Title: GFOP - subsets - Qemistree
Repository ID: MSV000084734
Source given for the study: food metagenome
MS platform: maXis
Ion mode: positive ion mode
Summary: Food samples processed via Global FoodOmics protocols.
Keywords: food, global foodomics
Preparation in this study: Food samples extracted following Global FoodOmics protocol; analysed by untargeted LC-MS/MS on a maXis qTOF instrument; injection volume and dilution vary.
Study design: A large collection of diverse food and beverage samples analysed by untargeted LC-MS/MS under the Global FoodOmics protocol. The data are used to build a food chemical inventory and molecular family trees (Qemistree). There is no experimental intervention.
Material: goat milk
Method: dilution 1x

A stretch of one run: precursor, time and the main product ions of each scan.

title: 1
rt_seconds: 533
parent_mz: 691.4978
mass: [184.027,184.073,185.074,365.104,549.488,550.492,691.497]
y: [1,11,1,1,3,2,100]

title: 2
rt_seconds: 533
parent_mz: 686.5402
mass: [89.062,133.085,134.098,163.060,177.112,184.073,185.077,211.242,221.142,337.272,459.283,549.489,550.490,669.522,670.519,686.536]
y: [28,45,6,15,27,100,6,7,9,43,12,34,10,12,7,24]

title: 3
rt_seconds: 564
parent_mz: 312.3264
mass: [88.076,312.327]
y: [14,100]

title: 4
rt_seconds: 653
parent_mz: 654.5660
mass: [211.201,355.284,356.289,377.266,381.297,383.311,384.320,409.330,410.323,549.488,550.489,571.463]
y: [15,100,14,14,21,23,9,46,11,67,13,11]

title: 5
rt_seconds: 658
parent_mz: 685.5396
mass: [163.062,339.287,381.302,382.311,407.313,409.338,431.316,575.500,576.507,597.497,598.483,683.433,685.536]
y: [6,7,6,6,5,5,5,9,6,6,6,13,100]

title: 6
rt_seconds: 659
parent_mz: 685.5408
mass: [339.296,381.300,382.303,383.305,405.297,407.316,576.497,577.512,683.432,685.537]
y: [5,8,6,7,6,8,6,5,18,100]

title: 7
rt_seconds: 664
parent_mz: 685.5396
mass: [81.070,239.238,263.246,383.315,384.322,386.338,405.302,407.317,408.315,409.318,429.302,430.301,575.508,576.516,597.484,598.489,683.418,685.540]
y: [2,2,2,8,4,2,7,9,2,2,5,2,11,4,6,2,4,100]

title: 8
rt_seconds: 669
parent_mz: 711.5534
mass: [184.074,365.108,407.314,409.339,429.297,573.484,601.512,623.501,709.582,711.552]
y: [10,4,5,6,7,7,4,4,4,100]

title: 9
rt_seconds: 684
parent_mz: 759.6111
mass: [321.241,439.380,461.360,503.363,531.395,532.405,587.469,615.506,757.401,757.593,759.611]
y: [17,3,3,3,6,4,6,3,3,7,100]

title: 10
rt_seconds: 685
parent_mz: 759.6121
mass: [299.255,321.239,439.378,503.375,531.392,587.461,588.449,620.522,756.484,757.599,759.610]
y: [2,14,5,4,6,8,2,3,3,9,100]

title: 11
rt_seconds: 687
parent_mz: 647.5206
mass: [369.303,383.325,391.286,405.298,537.488,632.084,645.545,647.522]
y: [8,6,5,6,7,3,5,100]

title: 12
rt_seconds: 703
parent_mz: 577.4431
mass: [327.254,349.232,355.283,383.313,411.344,433.321,439.383,577.444]
y: [6,5,4,15,13,6,11,100]
